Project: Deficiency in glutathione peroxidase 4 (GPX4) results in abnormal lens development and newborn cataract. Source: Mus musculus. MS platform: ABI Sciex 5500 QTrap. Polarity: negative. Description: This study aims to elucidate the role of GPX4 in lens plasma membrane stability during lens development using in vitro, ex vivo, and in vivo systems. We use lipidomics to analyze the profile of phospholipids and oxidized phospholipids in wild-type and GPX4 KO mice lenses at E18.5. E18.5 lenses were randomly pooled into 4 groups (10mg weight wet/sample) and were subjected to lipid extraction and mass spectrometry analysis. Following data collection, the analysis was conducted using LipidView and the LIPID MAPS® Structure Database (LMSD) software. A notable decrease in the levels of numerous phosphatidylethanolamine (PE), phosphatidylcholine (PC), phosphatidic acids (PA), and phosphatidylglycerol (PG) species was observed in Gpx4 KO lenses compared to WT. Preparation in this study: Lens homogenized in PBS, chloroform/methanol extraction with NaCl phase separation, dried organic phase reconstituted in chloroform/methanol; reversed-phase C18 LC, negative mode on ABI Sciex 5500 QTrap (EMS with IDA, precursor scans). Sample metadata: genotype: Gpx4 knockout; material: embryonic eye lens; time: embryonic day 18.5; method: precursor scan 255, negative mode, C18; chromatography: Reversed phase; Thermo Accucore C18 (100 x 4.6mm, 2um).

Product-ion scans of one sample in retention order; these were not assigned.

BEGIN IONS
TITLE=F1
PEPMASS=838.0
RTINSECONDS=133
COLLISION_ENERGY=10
313.3 35
331.3 87
386.0 33
419.2 45
437.2 85
470.0 41
473.2 100
473.9 38
474.2 84
509.9 34
513.9 68
591.9 49
613.8 37
637.9 40
717.9 55
738.0 68
838.0 86
838.4 35
END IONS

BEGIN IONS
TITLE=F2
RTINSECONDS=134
393.0 4
452.1 14
480.4 18
531.0 5
540.3 100
END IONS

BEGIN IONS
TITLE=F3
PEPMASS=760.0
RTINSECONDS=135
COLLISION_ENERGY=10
153.1 23
283.2 23
305.9 28
391.2 87
409.2 96
419.1 24
424.1 34
437.2 46
451.9 24
481.9 23
484.0 19
522.0 18
559.6 23
561.5 100
639.9 37
673.4 72
759.8 52
760.3 65
END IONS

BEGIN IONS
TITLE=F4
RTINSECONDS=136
452.1 15
480.5 14
530.9 5
540.3 100
END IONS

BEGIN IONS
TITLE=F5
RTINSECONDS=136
370.4 7
437.0 11
452.0 8
480.2 14
530.7 13
540.5 100
END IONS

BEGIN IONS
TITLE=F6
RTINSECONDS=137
340.8 14
354.2 4
403.7 10
452.1 27
480.1 100
530.7 9
540.4 97
END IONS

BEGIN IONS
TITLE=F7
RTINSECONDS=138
319.6 6
402.0 5
452.2 9
480.2 23
531.9 12
540.6 100
END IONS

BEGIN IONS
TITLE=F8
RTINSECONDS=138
301.5 8
358.7 4
406.8 6
452.2 11
463.3 4
480.4 17
531.5 8
540.2 100
END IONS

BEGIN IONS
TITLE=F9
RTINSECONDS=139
341.2 5
452.2 8
480.5 17
540.3 100
END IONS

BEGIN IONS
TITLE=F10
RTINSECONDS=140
318.6 10
452.4 26
480.4 9
540.3 100
END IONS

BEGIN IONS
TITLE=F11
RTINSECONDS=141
338.2 9
358.8 6
364.7 6
393.0 5
402.0 5
427.2 6
443.5 6
452.2 10
480.3 35
530.9 10
540.3 100
END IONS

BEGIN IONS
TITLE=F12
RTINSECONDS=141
321.1 5
380.4 7
451.9 7
480.4 17
540.4 100
END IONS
